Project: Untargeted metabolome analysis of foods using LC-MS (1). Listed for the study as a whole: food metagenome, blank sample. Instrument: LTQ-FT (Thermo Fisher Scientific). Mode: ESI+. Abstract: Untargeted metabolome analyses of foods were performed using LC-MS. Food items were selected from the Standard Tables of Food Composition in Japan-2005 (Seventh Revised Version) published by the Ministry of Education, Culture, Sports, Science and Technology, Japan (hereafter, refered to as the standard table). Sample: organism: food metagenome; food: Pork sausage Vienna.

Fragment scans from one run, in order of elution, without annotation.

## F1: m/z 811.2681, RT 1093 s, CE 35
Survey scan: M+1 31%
469.0166 | 268; 531.4584 | 782; 691.8084 | 1000

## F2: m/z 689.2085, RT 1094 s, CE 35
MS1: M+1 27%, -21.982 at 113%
347.1763 | 217; 365.1956 | 352; 467.2524 | 80; 509.2000 | 532; 510.3811 | 81; 527.2648 | 1000; 528.3124 | 101; 569.2967 | 37; 629.3190 | 490; 630.3492 | 46; 671.3663 | 112

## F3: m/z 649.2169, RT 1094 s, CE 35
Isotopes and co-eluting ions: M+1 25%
280.1323 | 140; 324.9412 | 415; 347.3586 | 78; 382.2266 | 137; 448.1220 | 129; 474.1894 | 53; 485.1713 | 400; 486.9994 | 527; 497.3464 | 49; 527.3923 | 268; 529.2834 | 1000; 551.1624 | 643; 559.0045 | 464; 595.1869 | 123; 631.0034 | 337

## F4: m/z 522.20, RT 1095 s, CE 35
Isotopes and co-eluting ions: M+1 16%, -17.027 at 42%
325.0655 | 478; 342.4194 | 47; 387.9858 | 33; 390.0218 | 36; 397.0369 | 35; 424.1038 | 48; 485.4698 | 96; 486.8572 | 1000; 504.1142 | 68; 504.8636 | 390

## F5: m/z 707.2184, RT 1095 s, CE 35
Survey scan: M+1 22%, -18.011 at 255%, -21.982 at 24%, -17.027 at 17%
365.1569 | 1000; 604.3526 | 37; 606.0668 | 40

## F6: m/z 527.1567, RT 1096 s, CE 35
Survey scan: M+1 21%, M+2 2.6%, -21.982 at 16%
305.1488 | 35; 347.1982 | 722; 365.2280 | 1000; 366.1623 | 53; 467.2741 | 411; 509.2354 | 202

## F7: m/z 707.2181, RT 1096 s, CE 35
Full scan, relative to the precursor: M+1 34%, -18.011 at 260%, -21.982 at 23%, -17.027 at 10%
365.1740 | 1000; 365.7861 | 37; 541.4047 | 37; 628.7371 | 41; 657.7707 | 43; 669.2711 | 35

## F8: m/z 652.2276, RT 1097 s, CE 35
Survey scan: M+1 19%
289.1728 | 39; 324.9333 | 206; 392.3176 | 92; 402.9834 | 259; 486.9243 | 47; 505.3470 | 220; 514.9840 | 61; 527.1835 | 1000; 533.9467 | 131; 554.5031 | 167; 562.1218 | 160

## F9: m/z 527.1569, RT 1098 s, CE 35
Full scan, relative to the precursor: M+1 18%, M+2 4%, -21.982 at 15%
305.1121 | 48; 347.2392 | 661; 365.1878 | 1000; 366.1718 | 84; 467.2813 | 434; 468.3159 | 63; 509.2737 | 206

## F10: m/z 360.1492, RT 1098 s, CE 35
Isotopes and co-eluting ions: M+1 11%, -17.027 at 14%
324.9013 | 1000; 342.0681 | 96; 342.9955 | 90

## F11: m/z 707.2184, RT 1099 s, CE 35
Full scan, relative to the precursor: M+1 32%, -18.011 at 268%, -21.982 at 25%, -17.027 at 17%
365.2050 | 1000

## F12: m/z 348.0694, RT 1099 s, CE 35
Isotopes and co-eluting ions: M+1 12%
118.9831 | 42; 136.0152 | 1000; 137.0196 | 407

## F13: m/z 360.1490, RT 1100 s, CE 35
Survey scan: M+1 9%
288.7269 | 41; 324.9921 | 1000; 342.0641 | 118; 342.8728 | 81

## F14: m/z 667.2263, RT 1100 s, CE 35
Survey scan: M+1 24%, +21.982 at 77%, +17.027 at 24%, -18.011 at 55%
202.8293 | 177; 359.3896 | 742; 401.1263 | 117; 426.8724 | 157; 505.5142 | 325; 519.6507 | 392; 528.3024 | 689; 619.4533 | 273; 620.1348 | 287; 649.5735 | 733; 650.1884 | 1000

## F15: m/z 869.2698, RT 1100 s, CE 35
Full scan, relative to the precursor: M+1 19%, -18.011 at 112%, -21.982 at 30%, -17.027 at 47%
382.0044 | 240; 527.2477 | 1000; 664.8661 | 236; 705.5491 | 272; 707.4156 | 335; 709.5613 | 654; 722.1631 | 339; 754.1173 | 482; 771.0301 | 177; 808.3643 | 134; 850.8331 | 137; 852.3304 | 709

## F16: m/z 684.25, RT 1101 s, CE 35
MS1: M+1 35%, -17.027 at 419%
337.0495 | 168; 341.1429 | 275; 428.9871 | 188; 463.1506 | 111; 486.5580 | 646; 504.6116 | 315; 521.7909 | 497; 528.2770 | 79; 544.5756 | 113; 594.8056 | 186; 639.2916 | 120; 648.9572 | 346; 666.0654 | 1000; 667.0074 | 866

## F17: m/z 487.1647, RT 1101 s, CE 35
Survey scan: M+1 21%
162.9364 | 90; 271.0356 | 39; 301.1529 | 44; 307.0699 | 33; 324.9525 | 1000; 365.2772 | 67; 367.2441 | 162; 389.2980 | 69; 397.0313 | 31; 413.2852 | 40; 454.1647 | 41; 469.0538 | 80; 469.7119 | 50

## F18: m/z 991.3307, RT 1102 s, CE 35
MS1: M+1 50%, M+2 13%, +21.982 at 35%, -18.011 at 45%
342.4259 | 336; 551.0468 | 1000

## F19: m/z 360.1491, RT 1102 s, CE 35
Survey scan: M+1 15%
162.8469 | 41; 288.8702 | 45; 325.0628 | 1000; 342.3891 | 130; 343.0645 | 56

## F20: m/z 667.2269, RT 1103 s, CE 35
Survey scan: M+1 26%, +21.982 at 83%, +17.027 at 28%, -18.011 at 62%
386.2264 | 239; 396.3564 | 190; 412.1027 | 189; 447.4380 | 388; 507.2118 | 185; 521.0594 | 223; 528.2860 | 545; 548.1728 | 781; 570.1034 | 1000; 580.4565 | 478; 649.7844 | 412; 650.4923 | 569; 651.4224 | 134

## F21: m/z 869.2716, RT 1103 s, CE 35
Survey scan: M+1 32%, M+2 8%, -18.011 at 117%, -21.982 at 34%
527.2471 | 114; 689.1950 | 183; 705.1670 | 474; 707.4917 | 132; 819.6600 | 1000; 838.2166 | 521

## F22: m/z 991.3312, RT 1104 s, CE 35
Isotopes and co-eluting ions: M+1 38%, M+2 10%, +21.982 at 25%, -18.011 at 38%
690.9213 | 1000; 750.7061 | 115; 892.8240 | 218; 938.7094 | 250

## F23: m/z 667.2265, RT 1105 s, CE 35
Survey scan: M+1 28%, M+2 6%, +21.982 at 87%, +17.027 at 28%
222.0339 | 257; 326.2849 | 183; 401.0387 | 177; 486.4323 | 242; 487.9663 | 1000; 505.7402 | 45; 509.1741 | 117; 528.2127 | 261; 584.5386 | 123; 649.7017 | 245

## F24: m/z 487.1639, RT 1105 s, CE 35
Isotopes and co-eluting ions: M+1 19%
162.8301 | 33; 227.2058 | 37; 270.8127 | 37; 288.7160 | 53; 307.1045 | 69; 325.0159 | 1000; 337.0806 | 94; 367.1533 | 286; 390.2958 | 52; 392.3756 | 35; 396.8010 | 154; 450.1269 | 59; 451.2938 | 53; 469.1618 | 276

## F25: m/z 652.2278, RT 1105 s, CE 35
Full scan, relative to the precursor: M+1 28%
324.9110 | 397; 493.9342 | 49; 506.2648 | 116; 527.2929 | 1000; 532.8793 | 114; 545.9483 | 34; 633.9879 | 97; 637.3770 | 95

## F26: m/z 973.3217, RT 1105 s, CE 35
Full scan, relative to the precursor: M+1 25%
325.0605 | 661; 744.7073 | 403; 824.0458 | 458; 842.7221 | 863; 851.3453 | 202; 853.3716 | 663; 875.1579 | 135; 907.2864 | 860; 913.4247 | 1000; 924.7407 | 814

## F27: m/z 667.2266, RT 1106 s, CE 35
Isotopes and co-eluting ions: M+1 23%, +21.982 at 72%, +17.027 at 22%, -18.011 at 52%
324.9352 | 728; 365.0657 | 117; 387.0972 | 44; 429.0657 | 76; 450.9626 | 143; 482.4152 | 219; 486.8369 | 856; 504.4324 | 56; 527.3411 | 1000; 588.9244 | 113; 607.1801 | 80; 622.3259 | 56; 630.9785 | 357; 648.7899 | 349; 649.4040 | 173; 650.1313 | 195

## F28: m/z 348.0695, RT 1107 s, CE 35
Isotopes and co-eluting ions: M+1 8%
119.0345 | 34; 136.0178 | 1000

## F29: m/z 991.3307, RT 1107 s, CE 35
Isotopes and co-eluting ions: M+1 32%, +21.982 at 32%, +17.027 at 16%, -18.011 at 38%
354.4095 | 821; 521.4564 | 1000

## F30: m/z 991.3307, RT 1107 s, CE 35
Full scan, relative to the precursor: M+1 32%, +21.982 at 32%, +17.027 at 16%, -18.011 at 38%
306.8399 | 833; 381.1945 | 366; 793.8395 | 213; 883.2634 | 231; 972.6732 | 1000

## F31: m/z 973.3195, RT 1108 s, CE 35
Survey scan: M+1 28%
476.7982 | 380; 541.0959 | 479; 851.1870 | 159; 853.6548 | 1000; 936.5960 | 478; 955.1520 | 569

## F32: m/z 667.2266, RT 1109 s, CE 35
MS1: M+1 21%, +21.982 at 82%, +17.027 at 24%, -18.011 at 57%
324.9926 | 603; 330.0055 | 71; 341.1520 | 151; 342.8099 | 114; 435.2364 | 61; 443.1824 | 137; 486.7588 | 1000; 487.3663 | 218; 522.1347 | 139; 527.1870 | 396; 569.0971 | 123; 612.9139 | 265; 629.0434 | 43; 630.6779 | 112; 631.5479 | 146; 635.5801 | 256; 648.4081 | 709; 649.3063 | 42

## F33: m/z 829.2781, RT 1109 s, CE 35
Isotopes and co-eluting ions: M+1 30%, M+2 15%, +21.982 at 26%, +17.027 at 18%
324.9009 | 1000; 487.3209 | 434; 594.7287 | 145; 689.3929 | 446

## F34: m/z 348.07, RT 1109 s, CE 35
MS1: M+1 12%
119.0192 | 46; 136.0491 | 1000

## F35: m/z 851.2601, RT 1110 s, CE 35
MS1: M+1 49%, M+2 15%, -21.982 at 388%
347.2264 | 50; 365.2464 | 67; 509.2388 | 297; 527.2171 | 438; 629.3616 | 83; 671.2779 | 252; 689.2996 | 1000; 690.4197 | 87; 791.3059 | 369; 792.3578 | 62; 833.4863 | 62

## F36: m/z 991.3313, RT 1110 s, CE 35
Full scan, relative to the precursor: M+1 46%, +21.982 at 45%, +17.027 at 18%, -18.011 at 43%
730.9211 | 233; 765.2378 | 726; 933.0164 | 1000

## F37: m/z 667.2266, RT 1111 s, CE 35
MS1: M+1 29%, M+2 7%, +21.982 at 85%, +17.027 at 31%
188.3513 | 320; 325.2679 | 384; 486.9614 | 1000; 595.0817 | 153

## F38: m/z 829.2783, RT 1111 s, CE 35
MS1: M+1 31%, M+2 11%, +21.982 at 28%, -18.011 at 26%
378.9236 | 318; 414.4707 | 157; 486.7933 | 1000; 591.3022 | 685; 595.7645 | 552; 689.3736 | 986; 704.1956 | 405; 718.4609 | 695; 738.5824 | 171; 764.6092 | 669

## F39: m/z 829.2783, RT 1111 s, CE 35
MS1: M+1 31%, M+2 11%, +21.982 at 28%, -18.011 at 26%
254.1256 | 555; 306.8035 | 1000; 423.4620 | 388; 486.8376 | 738; 527.6127 | 921; 642.6041 | 164; 689.1723 | 313

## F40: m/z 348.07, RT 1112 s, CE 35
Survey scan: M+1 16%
136.0184 | 1000; 330.3544 | 38

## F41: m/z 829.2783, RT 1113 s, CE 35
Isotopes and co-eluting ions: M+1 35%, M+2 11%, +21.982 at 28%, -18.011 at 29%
324.7527 | 111; 487.5922 | 295; 590.9449 | 1000; 689.5251 | 542; 711.5273 | 560; 731.2742 | 670; 792.4611 | 143; 811.1633 | 835

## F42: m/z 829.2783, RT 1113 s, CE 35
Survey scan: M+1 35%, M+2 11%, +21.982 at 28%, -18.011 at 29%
650.1356 | 408; 721.3576 | 135; 812.1923 | 1000

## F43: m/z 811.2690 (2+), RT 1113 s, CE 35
469.2111 | 183; 566.3948 | 401; 573.4566 | 77; 689.5811 | 124; 691.2048 | 1000; 742.0463 | 131; 761.6959 | 207; 775.0403 | 77; 781.1592 | 818; 1284.5319 | 129

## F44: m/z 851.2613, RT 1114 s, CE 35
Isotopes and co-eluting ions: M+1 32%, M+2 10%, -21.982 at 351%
347.2592 | 123; 365.2012 | 48; 509.2785 | 318; 510.2814 | 33; 527.2338 | 551; 629.3184 | 39; 671.3377 | 392; 689.3326 | 1000; 690.3618 | 98; 731.3605 | 79; 791.3254 | 432; 792.3449 | 78; 833.4628 | 112

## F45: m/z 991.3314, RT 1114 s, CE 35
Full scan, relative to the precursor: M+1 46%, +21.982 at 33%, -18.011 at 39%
758.4122 | 509; 828.2356 | 193; 889.6259 | 191; 909.6298 | 1000; 946.9791 | 306

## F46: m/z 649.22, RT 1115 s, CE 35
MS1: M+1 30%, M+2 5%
271.0132 | 240; 325.0459 | 1000; 450.7098 | 127; 485.8033 | 231; 487.2700 | 411; 527.1030 | 441; 529.2617 | 222; 605.5759 | 191; 612.9025 | 659

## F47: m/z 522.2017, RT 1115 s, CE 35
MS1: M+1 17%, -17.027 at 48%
325.0079 | 350; 342.6973 | 63; 486.6736 | 1000; 504.1953 | 236; 504.9333 | 362

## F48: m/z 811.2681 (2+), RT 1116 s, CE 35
251.3133 | 48; 307.1134 | 38; 468.8551 | 296; 486.8472 | 67; 648.4813 | 75; 652.5782 | 130; 689.4449 | 156; 691.2815 | 1000; 713.1779 | 131; 721.2940 | 263; 730.1833 | 130; 751.1083 | 223; 793.0948 | 156; 932.1187 | 70; 1078.2708 | 86; 1290.0471 | 422

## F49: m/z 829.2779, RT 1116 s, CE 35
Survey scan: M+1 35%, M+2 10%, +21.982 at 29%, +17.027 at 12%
338.7195 | 610; 582.4428 | 520; 812.3078 | 1000

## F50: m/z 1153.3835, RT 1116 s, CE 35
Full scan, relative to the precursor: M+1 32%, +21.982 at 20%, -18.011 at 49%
348.8796 | 212; 1127.9983 | 1000

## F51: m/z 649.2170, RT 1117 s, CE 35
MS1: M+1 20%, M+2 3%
307.0966 | 151; 324.7599 | 224; 469.3797 | 346; 486.9662 | 1000; 524.2772 | 614; 529.1548 | 317; 558.8901 | 687; 630.6174 | 393; 631.2253 | 571; 639.7599 | 277

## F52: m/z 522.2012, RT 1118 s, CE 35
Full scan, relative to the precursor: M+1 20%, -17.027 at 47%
324.8885 | 490; 468.4636 | 41; 486.1050 | 147; 486.9155 | 1000; 504.6960 | 567

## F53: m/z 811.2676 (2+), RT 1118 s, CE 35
440.1193 | 322; 530.9280 | 242; 536.4376 | 129; 543.1504 | 555; 648.7805 | 1000; 689.0447 | 459; 691.3539 | 993; 721.2115 | 993; 732.8970 | 816; 752.3730 | 229; 794.2274 | 431; 1293.0438 | 278

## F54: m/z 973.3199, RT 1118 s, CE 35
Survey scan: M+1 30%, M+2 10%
469.0865 | 228; 853.2910 | 1000; 925.9075 | 243

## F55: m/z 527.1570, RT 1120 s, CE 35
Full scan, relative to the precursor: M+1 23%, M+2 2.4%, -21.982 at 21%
305.1489 | 55; 347.1386 | 650; 348.2109 | 32; 365.1767 | 1000; 366.2618 | 39; 467.2955 | 365; 468.3947 | 38; 509.3008 | 173

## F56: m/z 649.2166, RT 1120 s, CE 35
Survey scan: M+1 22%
301.0293 | 98; 318.0030 | 99; 325.0118 | 1000; 342.1060 | 197; 348.0329 | 43; 439.0240 | 159; 468.8320 | 99; 485.6997 | 53; 487.0287 | 576; 502.7783 | 98; 520.3179 | 108; 529.0959 | 494; 545.8161 | 202; 559.1821 | 109; 630.6022 | 222; 646.8015 | 105

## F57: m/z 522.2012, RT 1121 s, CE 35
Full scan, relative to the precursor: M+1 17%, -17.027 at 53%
325.0449 | 375; 342.9025 | 99; 359.8916 | 52; 486.6817 | 1000; 504.3154 | 202; 505.0903 | 130

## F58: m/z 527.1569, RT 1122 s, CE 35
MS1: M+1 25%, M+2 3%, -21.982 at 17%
305.0869 | 31; 347.1967 | 691; 348.1525 | 31; 365.1656 | 1000; 366.2480 | 55; 467.2399 | 336; 509.3273 | 161

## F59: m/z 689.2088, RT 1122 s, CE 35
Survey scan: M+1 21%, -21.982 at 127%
347.1492 | 183; 365.2410 | 301; 467.3433 | 65; 509.3124 | 593; 510.3538 | 35; 527.2443 | 1000; 528.3592 | 53; 569.2914 | 38; 629.3466 | 480; 630.4299 | 67; 671.4231 | 87

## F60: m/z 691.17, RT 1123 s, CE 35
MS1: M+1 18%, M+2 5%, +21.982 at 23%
347.1515 | 229; 349.1315 | 1000; 365.1603 | 159; 366.2775 | 268; 367.0972 | 101; 468.2788 | 64; 469.1920 | 62; 509.3925 | 199; 510.2974 | 832; 511.1677 | 189; 527.2693 | 397; 528.2469 | 846; 529.2098 | 287; 624.2873 | 46; 630.3353 | 442; 631.3011 | 152; 672.4376 | 235; 673.2471 | 83
